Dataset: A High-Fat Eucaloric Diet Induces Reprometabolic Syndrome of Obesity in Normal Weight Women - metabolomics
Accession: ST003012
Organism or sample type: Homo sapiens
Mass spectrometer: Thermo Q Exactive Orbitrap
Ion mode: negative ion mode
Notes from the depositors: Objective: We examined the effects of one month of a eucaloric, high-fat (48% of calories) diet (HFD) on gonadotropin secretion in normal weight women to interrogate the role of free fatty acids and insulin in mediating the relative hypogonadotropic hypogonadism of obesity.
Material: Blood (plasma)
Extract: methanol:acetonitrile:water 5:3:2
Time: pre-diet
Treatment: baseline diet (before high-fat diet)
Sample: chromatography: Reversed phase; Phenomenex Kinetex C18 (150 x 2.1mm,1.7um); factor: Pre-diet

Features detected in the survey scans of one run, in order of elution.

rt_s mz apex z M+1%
114 324.094 1.2e5 - -
114 794.432 1.1e5 - -
114 734.412 9.4e4 - -
114 120.941 9.1e4 - -
114 595.290 8.9e4 - -
114 113.059 8.8e4 - -
114 284.268 5.7e4 - -
114 149.060 5.5e4 - -
114 391.027 5.3e4 - -
114 195.139 5.1e4 - -
114 280.167 5.1e4 - -
114 297.065 2.4e5 - -
114 182.988 2.0e5 - -
114 551.254 1.8e5 1 30
114 321.174 1.4e5 - -
114 249.023 1.4e5 - -
114 595.495 1.3e5 1 52
114 526.315 9.1e4 - -
114 127.075 6.5e4 - -
114 141.066 4.5e4 - -
114 149.009 6.8e4 - -
114 222.135 4.9e4 - -
115 279.164 3.1e5 - -
115 211.046 2.3e5 - -
115 223.028 1.4e5 - -
115 166.040 1.3e5 - -
115 209.004 1.2e5 - -
115 291.200 3.5e5 1 17
115 134.024 2.9e5 - -
115 243.160 2.4e5 - -
115 116.932 1.2e5 - -
115 379.157 6.8e4 - -
115 156.998 6.8e4 - -
115 100.984 6.0e4 - -
115 141.985 5.8e4 - -
115 108.005 5.7e4 - -
115 194.103 5.5e4 - -
115 524.300 5.5e4 - -
115 226.061 5.5e4 - -
115 122.024 4.7e4 - -
115 116.961 4.5e4 - -
115 353.201 3.8e5 - -
115 452.279 2.3e5 - -
115 169.086 1.0e5 - -
115 221.131 8.2e4 - -
115 378.242 6.9e4 - -
115 208.118 6.4e4 - -
115 613.264 5.9e4 - -
115 74.989 5.7e4 - -
115 184.949 5.0e4 - -
115 232.979 4.5e4 - -
115 167.071 4.5e4 - -
115 132.899 4.2e4 - -
116 608.319 2.7e5 1 34
116 253.093 1.9e5 - -
116 297.244 1.1e5 - -
116 299.260 1.0e5 - -
116 512.299 8.8e4 - -
116 624.315 7.1e4 - -
116 449.256 7.0e4 - -
116 255.160 5.9e4 - -
116 111.044 5.1e4 - -
116 161.913 4.2e4 - -
116 138.019 3.1e5 - -
116 172.040 2.4e5 - -
116 313.115 1.8e5 - -
116 397.227 1.6e5 - -
116 116.923 1.2e5 - -
116 241.039 1.0e5 - -
116 113.023 8.3e4 - -
116 155.070 8.0e4 - -
116 650.367 4.7e4 - -
116 100.932 3.5e5 - -
116 542.337 2.4e5 - -
116 144.922 2.1e5 - -
116 480.310 2.0e5 1 26
116 115.919 1.4e5 - -
116 271.229 1.4e5 - -
116 156.066 1.3e5 - -
116 323.190 1.2e5 - -
116 441.254 7.3e4 - -
116 305.161 6.6e4 - -
116 393.172 6.3e4 - -
116 218.963 6.1e4 - -
116 261.026 4.6e4 - -
116 637.353 3.7e4 - -
117 622.335 1.8e5 - -
117 305.216 1.5e5 - -
117 151.039 9.4e4 - -
117 136.039 7.6e4 - -
117 183.012 5.7e4 - -
117 173.046 5.2e4 - -
117 187.062 5.1e4 - -
117 329.198 5.1e4 - -
117 101.932 4.7e4 - -
117 205.107 4.5e4 - -
117 305.033 9.5e4 - -
117 367.216 9.4e4 - -
117 203.046 8.0e4 - -
117 638.369 6.3e4 - -
117 205.073 5.9e4 - -
117 530.302 5.8e4 - -
117 157.068 5.3e4 - -
117 857.676 5.3e4 - -
117 843.556 5.1e4 - -
117 584.358 5.0e4 - -
117 99.007 4.6e4 - -
117 190.050 4.2e4 - -
117 241.181 4.1e4 - -
117 155.045 3.8e4 - -
117 838.561 3.8e4 - -
117 187.097 3.7e4 - -
117 836.537 2.7e5 - -
117 162.099 2.3e5 - -
117 612.262 1.3e5 - -
117 500.279 1.3e5 - -
117 636.351 1.3e5 - -
117 588.331 1.1e5 - -
117 602.347 1.0e5 - -
117 792.580 8.7e4 - -
117 303.200 7.7e4 - -
117 811.534 7.6e4 - -
117 787.533 6.9e4 - -
117 479.138 6.2e4 - -
117 238.097 5.5e4 - -
117 664.383 4.9e4 - -
117 287.150 4.2e4 - -
117 253.145 4.1e4 - -
118 407.208 3.3e5 1 26
118 209.102 1.8e5 - -
118 307.195 1.5e5 - -
118 183.102 7.8e4 - -
118 405.192 7.0e4 - -
118 343.071 5.3e4 - -
118 666.400 5.1e4 - -
118 581.330 4.7e4 - -
118 717.528 4.5e4 - -
118 343.995 4.1e4 - -
118 337.206 1.5e5 - -
118 375.258 6.0e4 - -
118 353.217 4.7e4 - -
118 150.001 2.8e5 - -
119 297.120 4.0e5 - -
119 208.105 2.0e5 1 22
119 199.133 1.7e5 - -
119 161.035 1.7e5 - -
119 786.530 1.5e5 - -
119 850.560 1.4e5 - -
119 569.366 1.3e5 - -
119 810.530 1.3e5 - -
119 381.232 1.3e5 - -
119 778.566 1.0e5 1 42
119 373.242 8.9e4 - -
119 856.512 8.1e4 1 75
119 842.552 8.0e4 - -
119 590.348 7.7e4 - -
119 92.727 7.4e4 - -
119 837.540 6.4e4 - -
119 91.842 6.2e4 - -
119 652.384 6.0e4 - -
119 623.338 5.9e4 - -
119 225.113 5.8e4 - -
119 286.087 5.7e4 - -
119 284.104 5.7e4 - -
119 419.230 5.6e4 - -
119 871.693 5.0e4 - -
119 143.020 4.9e4 - -
119 861.551 4.3e4 - -
119 125.023 4.2e4 - -
119 283.192 2.3e5 - -
119 580.328 1.2e5 - -
119 419.248 1.2e5 - -
119 885.551 1.1e5 1 54
119 305.180 5.9e4 - -
119 295.086 5.8e4 - -
119 351.221 5.5e4 - -
119 528.310 5.2e4 - -
119 724.529 4.4e4 - -
119 604.363 8.5e4 - -
119 321.211 6.1e4 - -
120 257.176 1.3e5 - -
120 277.145 1.1e5 - -
120 528.274 6.2e4 - -
120 371.084 4.6e4 - -
120 134.046 4.3e4 - -
120 473.283 1.6e5 - -
120 152.034 1.3e5 - -
120 281.140 4.0e4 - -
120 483.245 3.8e4 - -
120 433.263 8.0e4 - -
120 195.138 3.3e4 - -
121 199.170 1.6e5 - -
121 632.319 8.7e4 - -
121 894.549 7.8e4 - -
121 646.335 6.4e4 - -
121 357.087 5.3e4 - -
121 197.118 3.7e4 - -
121 99.007 3.7e4 - -
121 270.208 1.6e5 - -
121 299.198 7.2e4 - -
